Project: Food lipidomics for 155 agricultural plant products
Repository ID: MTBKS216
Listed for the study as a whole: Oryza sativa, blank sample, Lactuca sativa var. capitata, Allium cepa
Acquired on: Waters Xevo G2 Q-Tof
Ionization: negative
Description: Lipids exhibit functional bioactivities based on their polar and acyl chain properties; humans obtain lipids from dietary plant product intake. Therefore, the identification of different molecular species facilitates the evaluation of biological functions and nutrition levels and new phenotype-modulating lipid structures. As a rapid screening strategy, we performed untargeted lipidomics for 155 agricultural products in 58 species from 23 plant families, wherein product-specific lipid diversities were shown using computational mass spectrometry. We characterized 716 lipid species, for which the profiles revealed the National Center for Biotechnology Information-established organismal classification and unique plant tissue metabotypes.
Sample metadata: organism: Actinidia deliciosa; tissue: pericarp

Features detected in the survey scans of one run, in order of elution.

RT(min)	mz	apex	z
9.85	106.042	2.4e2	-
9.85	101.934	1.7e2	-
9.85	288.751	1.6e2	-
9.86	182.839	1.9e2	-
9.86	319.232	1.5e2	-
9.86	485.281	3.5e2	-
9.87	299.201	5.6e2	-
9.87	286.754	2.0e2	-
9.87	219.842	1.8e2	-
9.87	159.894	1.3e2	-
9.87	133.014	5.5e2	-
9.87	695.469	4.1e2	-
9.87	322.715	4.1e2	-
9.87	245.950	1.3e2	-
9.88	324.722	1.4e2	-
9.88	142.884	2.0e2	-
9.88	102.932	1.5e2	-
9.89	669.440	3.7e2	-
9.90	144.881	4.8e2	-
9.90	199.811	2.0e2	-
9.91	197.807	4.4e2	-
9.91	257.818	2.0e2	-
9.91	669.452	2.6e2	-
9.91	159.975	2.1e2	-
9.91	111.011	2.1e2	-
9.91	142.881	4.1e2	-
9.91	320.718	3.6e2	-
9.91	693.448	3.2e2	-
9.91	182.834	1.3e2	-
9.92	191.018	3.3e2	-
9.93	146.965	4.3e2	-
9.93	130.043	2.4e2	-
9.93	134.895	2.4e2	-
9.93	219.845	2.1e2	-
9.94	182.840	2.2e2	-
9.94	195.810	4.2e2	-
9.94	838.827	1.9e2	-
9.95	197.812	4.6e2	-
9.95	187.936	4.4e2	-
9.95	101.934	2.1e2	-
9.95	324.707	2.1e2	-
9.95	673.479	1.4e2	-
9.96	695.460	3.6e2	-
9.96	142.877	3.2e2	-
9.96	106.041	2.8e2	-
9.96	157.052	1.7e2	-
9.96	243.951	1.5e2	-
9.96	221.846	1.3e2	-
9.96	123.051	1.2e2	-
9.96	1219.024	2.1e2	-
9.96	288.759	1.6e2	-
9.96	127.049	1.2e2	-
9.96	199.806	1.3e2	-
9.97	670.450	2.9e2	-
9.97	201.950	2.2e2	-
9.97	139.005	1.7e2	-
9.98	837.806	4.0e2	1
9.98	319.223	1.5e2	-
9.98	671.475	3.1e2	-
9.98	243.902	2.9e2	-
9.98	320.711	2.4e2	-
9.98	123.057	1.9e2	-
9.98	221.838	1.3e2	-
9.99	191.021	3.4e2	-
9.99	137.032	1.9e2	-
9.99	187.942	1.3e2	-
9.99	320.716	3.0e2	-
9.99	102.934	2.0e2	-
10.00	134.031	1.1e2	-
10.00	491.357	2.2e2	-
10.01	195.812	3.4e2	-
10.01	148.051	1.4e2	-
10.01	195.808	2.3e2	-
10.01	121.039	2.1e2	-
10.02	180.856	2.4e2	-
10.02	695.475	2.8e2	-
10.03	320.721	2.7e2	-
10.03	124.053	1.9e2	-
10.03	182.837	1.5e2	-
10.04	142.881	3.6e2	-
10.04	107.024	1.9e2	-
10.04	111.010	1.9e2	-
10.04	134.895	1.4e2	-
10.05	116.928	1.4e2	-
10.05	133.013	1.3e2	-
10.05	324.721	1.3e2	-
10.06	106.040	2.5e2	-
10.06	322.712	5.1e2	-
10.06	138.017	1.9e2	-
10.06	123.054	1.8e2	-
10.06	344.185	1.2e2	-
10.07	300.202	2.1e2	-
10.07	696.484	1.7e2	-
10.07	187.942	1.4e2	-
10.08	134.034	1.9e2	-
10.08	115.002	1.6e2	-
10.09	322.717	3.8e2	-
10.09	197.806	3.3e2	-
10.09	139.004	1.7e2	-
10.09	144.882	4.0e2	-
10.10	695.467	3.7e2	-
10.10	111.008	1.9e2	-
10.10	137.008	1.3e2	-
10.11	106.040	1.8e2	-
10.12	197.807	2.1e2	-
10.12	221.834	2.0e2	-
10.12	150.072	1.2e2	-
10.13	219.848	5.2e2	-
10.13	191.015	3.0e2	-
10.13	195.808	2.4e2	-
10.13	107.025	1.4e2	-
10.14	669.435	4.1e2	-
10.14	138.021	1.3e2	-
10.14	148.051	2.3e2	-
10.14	134.894	2.1e2	-
10.14	133.015	2.0e2	-
10.14	219.842	1.9e2	-
10.14	324.710	1.7e2	-
10.15	1013.941	1.1e2	-
10.15	159.897	1.2e2	-
10.15	111.010	2.3e2	-
10.16	695.470	3.0e2	-
10.16	195.811	2.9e2	-
10.16	191.025	2.0e2	-
10.16	243.899	1.9e2	-
10.16	324.722	1.7e2	-
10.17	693.445	2.8e2	-
10.17	243.950	1.1e2	-
10.17	119.023	2.3e2	-
10.17	162.895	1.6e2	-
10.17	116.926	1.1e2	-
10.17	697.491	1.4e2	-
10.18	219.852	5.2e2	-
10.18	133.014	2.8e2	-
10.18	319.228	1.2e2	-
10.19	191.021	3.2e2	-
10.20	146.879	2.1e2	-
10.20	300.199	1.9e2	-
10.21	286.756	2.8e2	-
10.21	101.931	2.2e2	-
10.21	669.453	2.9e2	-
10.21	695.453	2.0e2	-
10.22	243.899	2.8e2	-
10.22	182.860	1.2e2	-
10.22	146.965	3.2e2	-
10.22	136.052	1.8e2	-
10.23	195.815	2.2e2	-
10.24	322.715	3.7e2	-
10.24	697.477	2.4e2	-
10.25	485.272	1.2e2	-
10.25	671.461	2.6e2	-
10.25	197.807	3.5e2	-
10.25	146.877	1.9e2	-
10.26	734.475	2.1e2	-
10.26	133.015	2.1e2	-
10.27	148.050	2.2e2	-
10.27	187.945	1.8e2	-
10.27	177.864	1.2e2	-
10.27	322.711	5.0e2	-
10.28	199.803	3.0e2	-
10.28	160.894	2.4e2	-
10.29	322.719	3.8e2	-
10.29	110.038	1.5e2	-
10.30	139.004	1.9e2	-
10.30	200.858	2.6e2	-
10.30	101.929	2.1e2	-
10.31	320.713	3.2e2	-
10.31	195.809	2.7e2	-
10.31	133.014	1.8e2	-
10.32	106.041	1.8e2	-
10.32	160.840	1.2e2	-
10.32	197.806	5.7e2	-
10.32	669.441	2.8e2	-
10.32	199.809	1.0e2	-
10.33	320.718	3.5e2	-
10.33	191.019	3.0e2	-
10.33	695.453	2.9e2	-
10.33	185.908	1.3e2	-
10.35	142.882	2.7e2	-
10.35	697.494	2.4e2	-
10.35	695.480	1.8e2	-
10.35	137.010	1.8e2	-
10.35	112.998	1.1e2	-
10.35	160.977	1.6e2	-
10.35	319.226	1.4e2	-
10.36	109.041	5.4e2	-
10.36	195.812	2.1e2	-
10.37	219.848	5.0e2	-
10.38	146.967	4.4e2	-
10.38	159.976	1.9e2	-
10.38	127.053	1.1e2	-
10.38	100.928	3.5e2	-
10.38	300.201	2.8e2	-
10.38	144.885	3.2e2	-
10.38	116.025	2.6e2	-
10.38	113.000	1.9e2	-
10.38	134.038	1.2e2	-
10.39	110.038	2.0e2	-
10.40	696.472	1.2e2	-
10.41	148.055	2.6e2	-
10.41	150.069	1.5e2	-
10.41	293.174	1.5e2	-
10.41	161.891	1.4e2	-
10.42	123.055	3.1e2	-
10.42	671.472	2.5e2	-
10.42	669.460	2.1e2	-
10.42	320.716	3.8e2	-
10.43	697.480	2.5e2	-
10.43	133.014	1.5e2	-
10.44	123.059	3.4e2	-
10.44	101.936	2.3e2	-
10.44	255.821	2.0e2	-
10.44	1012.923	1.6e2	-
10.44	318.713	1.2e2	-
10.44	109.041	5.4e2	-
10.44	195.813	3.3e2	-
10.44	142.884	2.8e2	-
10.45	144.882	5.3e2	-
10.45	322.717	3.0e2	-
10.45	695.457	2.1e2	-
10.45	430.632	1.2e2	-
10.46	300.207	2.2e2	-
10.46	199.805	3.4e2	-
10.46	865.845	2.2e2	-
10.46	102.935	1.3e2	-
10.47	669.450	3.0e2	-
10.47	691.092	3.3e2	-
10.47	1089.989	3.0e2	-
10.47	121.030	1.8e2	-
10.48	106.040	1.9e2	-
10.48	123.056	1.0e2	-
10.48	221.842	3.7e2	-
10.48	195.808	2.4e2	-
10.49	146.966	4.0e2	-
10.49	697.481	1.8e2	-
10.49	127.052	1.5e2	-
10.49	115.919	1.4e2	-
10.50	195.812	3.0e2	-
10.50	231.933	2.3e2	-
10.50	101.937	1.7e2	-
10.51	219.847	3.1e2	-
10.51	116.928	1.3e2	-
10.51	133.017	2.6e2	-
10.51	319.221	2.0e2	-
10.52	111.011	2.6e2	-
10.52	693.454	2.3e2	-
10.52	690.588	1.3e2	-
10.52	243.953	2.1e2	-
10.52	485.270	1.7e2	-
10.52	696.473	1.4e2	-
10.53	191.016	2.8e2	-
10.53	187.943	2.1e2	-
10.54	221.839	1.7e2	-
10.54	130.043	1.5e2	-
10.55	224.906	1.7e2	-
10.55	111.009	1.6e2	-
10.55	107.023	1.6e2	-
10.56	695.461	2.6e2	-
10.56	134.036	2.3e2	-
10.56	324.713	1.9e2	-
10.56	106.040	1.5e2	-
10.57	182.837	1.3e2	-
10.57	136.053	2.1e2	-
10.58	219.845	3.8e2	-
10.58	142.880	3.8e2	-
10.59	197.810	2.4e2	-
10.59	107.027	1.1e2	-
10.59	671.449	3.8e2	-
10.59	157.932	1.3e2	-
10.60	121.042	2.6e2	-
10.60	142.885	2.2e2	-
10.61	243.907	1.0e2	-
10.62	101.934	1.4e2	-
10.62	219.848	2.6e2	-
10.62	318.717	1.8e2	-
10.62	315.191	1.7e2	-
10.63	109.039	4.9e2	-
10.63	100.939	1.9e2	-
10.64	107.025	1.3e2	-
10.64	162.891	1.9e2	-
10.64	134.034	1.0e2	-
10.65	693.463	2.2e2	-
10.66	671.464	3.1e2	-
10.66	133.013	1.9e2	-
10.66	148.050	1.2e2	-
10.67	881.857	2.4e2	-
10.67	106.040	1.9e2	-
10.67	187.939	1.6e2	-
10.67	320.719	4.2e2	-
10.67	191.018	2.0e2	-
10.68	146.963	4.7e2	-
10.68	144.882	4.7e2	-
10.68	243.897	1.2e2	-
10.68	261.890	1.2e2	-
10.69	221.843	1.8e2	-
10.69	669.448	2.4e2	-
10.69	182.834	1.6e2	-
10.69	122.036	1.2e2	-
10.69	128.037	2.5e2	-
10.70	669.465	1.5e2	-
10.71	219.848	3.7e2	-
10.71	691.430	1.3e2	-
10.71	319.223	2.4e2	-
10.71	318.718	2.3e2	-
10.71	265.147	1.3e2	-
10.72	191.018	3.7e2	-
10.72	1198.955	1.4e2	-
10.73	880.872	2.1e2	-
10.73	695.459	1.5e2	-
10.73	322.715	3.2e2	-
10.73	142.886	2.5e2	-
10.73	148.052	1.6e2	-
10.73	123.058	1.5e2	-
10.74	255.821	2.5e2	-
10.74	324.710	1.2e2	-
10.74	121.042	1.9e2	-
10.74	324.717	1.7e2	-
10.74	107.025	1.6e2	-
10.74	127.050	1.4e2	-
10.75	221.846	1.7e2	-
10.75	201.957	1.5e2	-
10.76	199.801	4.7e2	-
10.77	182.838	2.3e2	-
10.78	142.880	2.9e2	-
10.78	159.979	2.6e2	-
10.79	195.813	3.2e2	-
10.79	187.944	1.9e2	-
10.80	142.885	3.8e2	-
10.80	221.840	3.5e2	-
10.81	1118.004	4.8e2	-
10.81	125.034	1.1e2	-
10.81	344.182	1.6e2	-
10.81	200.865	1.2e2	-
10.81	111.009	1.4e2	-
10.82	201.957	1.6e2	-
10.82	101.932	2.1e2	-
10.82	669.452	1.7e2	-
10.82	157.931	1.6e2	-
10.82	318.721	1.2e2	-
10.83	144.879	2.7e2	-
10.83	123.057	2.5e2	-
10.83	219.848	4.9e2	-
10.84	121.043	1.3e2	-
10.84	243.893	1.2e2	-
10.85	671.463	2.8e2	-
10.85	146.965	3.1e2	-
10.85	318.721	1.2e2	-
10.86	324.709	1.2e2	-
10.86	191.022	4.2e2	-
10.86	197.808	3.0e2	-
10.86	669.457	1.3e2	-
10.87	142.883	2.6e2	-
10.87	243.955	2.3e2	-
10.87	182.834	2.3e2	-
10.87	133.016	2.1e2	-
10.87	195.809	2.8e2	-
10.88	191.017	4.4e2	-
10.88	136.052	1.9e2	-
10.88	697.483	1.4e2	-
10.88	693.451	1.8e2	-
10.88	669.445	1.5e2	-
10.89	671.454	3.7e2	-
10.89	255.827	1.3e2	-
10.90	162.895	3.2e2	-
10.90	111.011	1.3e2	-
10.91	144.882	4.4e2	-
10.91	180.855	1.6e2	-
10.91	187.946	1.0e2	-
10.91	320.715	4.4e2	-
10.92	142.881	3.2e2	-
10.92	115.005	2.5e2	-
10.92	146.030	2.0e2	-
10.93	195.812	2.0e2	-
10.93	191.020	5.0e2	-
10.93	197.807	3.8e2	-
10.93	127.053	2.2e2	-
10.93	119.950	1.3e2	-
10.94	134.036	2.5e2	-
10.94	322.714	5.2e2	-
10.94	146.968	3.5e2	-
10.95	669.454	1.9e2	-
10.95	162.892	1.4e2	-
10.95	359.886	1.3e2	-
10.95	138.018	1.3e2	-
10.95	219.846	3.8e2	-
10.96	146.965	4.1e2	-
10.96	197.811	2.1e2	-
10.96	1198.004	2.0e2	-
10.96	286.754	1.2e2	-
10.96	133.018	1.1e2	-
10.96	122.037	2.2e2	-
10.97	320.718	3.8e2	-
10.98	671.457	3.5e2	-
10.98	219.848	2.8e2	-
10.98	324.704	2.3e2	-
10.98	177.862	2.0e2	-
10.98	101.934	1.9e2	-
10.98	243.954	2.4e2	-
10.99	123.053	3.4e2	-
10.99	187.938	3.0e2	-
